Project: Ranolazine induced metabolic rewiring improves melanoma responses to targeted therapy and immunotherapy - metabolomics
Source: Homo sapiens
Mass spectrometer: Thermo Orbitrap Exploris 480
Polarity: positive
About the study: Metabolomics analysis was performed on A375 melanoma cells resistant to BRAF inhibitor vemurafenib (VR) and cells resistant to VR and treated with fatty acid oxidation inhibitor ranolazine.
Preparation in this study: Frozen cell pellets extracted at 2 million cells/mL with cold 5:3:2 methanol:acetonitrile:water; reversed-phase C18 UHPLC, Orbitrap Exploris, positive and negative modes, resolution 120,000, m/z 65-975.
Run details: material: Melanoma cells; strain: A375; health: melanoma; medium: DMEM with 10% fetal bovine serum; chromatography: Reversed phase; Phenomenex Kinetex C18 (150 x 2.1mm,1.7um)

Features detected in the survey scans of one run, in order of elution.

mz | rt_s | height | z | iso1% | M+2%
222.032 | 230 | 3.0e5 | - | - | -
417.740 | 230 | 2.8e5 | - | - | -
206.018 | 230 | 2.8e5 | - | - | -
157.974 | 230 | 2.7e5 | - | - | -
164.991 | 230 | 2.7e5 | - | - | -
268.661 | 230 | 2.5e5 | - | - | -
211.011 | 230 | 2.4e5 | - | - | -
120.526 | 230 | 2.4e5 | - | - | -
196.994 | 230 | 2.4e5 | - | - | -
291.885 | 230 | 2.3e5 | - | - | -
479.713 | 230 | 2.3e5 | - | - | -
333.931 | 230 | 2.2e5 | - | - | -
101.011 | 230 | 2.0e5 | - | - | -
92.005 | 230 | 1.9e5 | - | - | -
166.486 | 230 | 1.7e5 | - | - | -
401.727 | 230 | 1.7e5 | - | - | -
69.494 | 230 | 1.5e5 | - | - | -
158.986 | 230 | 8.8e5 | - | - | -
185.983 | 230 | 8.6e5 | - | - | -
196.017 | 230 | 8.5e5 | - | - | -
172.006 | 230 | 6.8e5 | - | - | -
113.029 | 230 | 6.4e5 | - | - | -
169.006 | 230 | 5.5e5 | - | - | -
89.011 | 230 | 5.0e5 | - | - | -
359.819 | 230 | 4.9e5 | - | - | -
119.025 | 230 | 4.3e5 | - | - | -
270.106 | 230 | 4.2e5 | - | - | -
125.536 | 230 | 4.0e5 | - | - | -
127.979 | 230 | 3.7e5 | - | - | -
394.242 | 230 | 3.6e5 | - | - | -
399.759 | 230 | 3.0e5 | - | - | -
96.961 | 230 | 2.9e5 | - | - | -
131.034 | 230 | 2.9e5 | - | - | -
290.887 | 230 | 2.8e5 | - | - | -
208.015 | 230 | 2.7e5 | - | - | -
111.985 | 230 | 2.7e5 | - | - | -
378.242 | 230 | 2.4e5 | - | - | -
201.991 | 230 | 2.4e5 | - | - | -
150.996 | 230 | 2.2e5 | - | - | -
445.772 | 230 | 2.1e5 | - | - | -
464.722 | 230 | 2.0e5 | - | - | -
78.999 | 230 | 1.9e5 | - | - | -
300.921 | 230 | 1.8e5 | - | - | -
161.970 | 230 | 1.8e5 | - | - | -
104.522 | 230 | 1.5e5 | - | - | -
94.545 | 230 | 8.4e5 | - | - | -
133.530 | 230 | 6.4e5 | - | - | -
87.004 | 230 | 6.3e5 | - | - | -
119.528 | 230 | 5.9e5 | - | - | -
96.515 | 230 | 5.0e5 | - | - | -
107.020 | 230 | 4.5e5 | - | - | -
391.781 | 230 | 2.8e5 | - | - | -
69.994 | 230 | 2.8e5 | - | - | -
249.593 | 230 | 2.8e5 | - | - | -
113.518 | 230 | 2.8e5 | - | - | -
187.984 | 230 | 2.3e5 | - | - | -
108.518 | 230 | 2.3e5 | - | - | -
142.956 | 230 | 1.9e5 | - | - | -
235.132 | 230 | 1.8e5 | - | - | -
169.046 | 230 | 1.4e5 | - | - | -
77.001 | 230 | 1.2e5 | - | - | -
227.407 | 230 | 8.2e5 | - | - | -
114.967 | 230 | 7.1e5 | - | - | -
101.509 | 230 | 4.8e5 | - | - | -
146.497 | 230 | 2.8e5 | - | - | -
96.553 | 230 | 2.7e5 | - | - | -
139.543 | 230 | 1.4e5 | - | - | -
117.960 | 231 | 6.1e5 | - | - | -
114.558 | 231 | 6.1e5 | - | - | -
83.536 | 231 | 5.0e5 | - | - | -
157.988 | 231 | 4.6e5 | - | - | -
131.022 | 231 | 4.1e5 | - | - | -
400.271 | 231 | 3.8e5 | - | - | -
67.996 | 231 | 3.7e5 | - | - | -
255.939 | 231 | 3.3e5 | - | - | -
83.039 | 231 | 2.3e5 | - | - | -
411.769 | 231 | 1.7e5 | - | - | -
277.860 | 231 | 1.6e5 | - | - | -
100.014 | 231 | 4.3e5 | - | - | -
296.965 | 231 | 3.6e5 | - | - | -
74.033 | 231 | 3.2e5 | - | - | -
174.999 | 231 | 2.7e5 | - | - | -
193.930 | 231 | 2.6e5 | - | - | -
417.847 | 231 | 2.3e5 | - | - | -
226.146 | 231 | 2.0e5 | - | - | -
262.120 | 231 | 1.8e5 | - | - | -
774.601 | 231 | 1.4e5 | - | - | -
318.887 | 231 | 6.6e5 | - | - | -
74.032 | 231 | 4.6e5 | - | - | -
83.038 | 231 | 4.4e5 | - | - | -
92.014 | 231 | 2.2e5 | - | - | -
125.038 | 231 | 2.0e5 | - | - | -
144.957 | 231 | 1.9e5 | - | - | -
103.051 | 231 | 1.6e5 | - | - | -
91.006 | 231 | 9.0e5 | - | - | -
100.011 | 231 | 7.7e5 | - | - | -
123.040 | 231 | 7.3e5 | - | - | -
154.486 | 231 | 5.7e5 | - | - | -
163.491 | 231 | 2.8e5 | - | - | -
129.979 | 231 | 2.1e5 | - | - | -
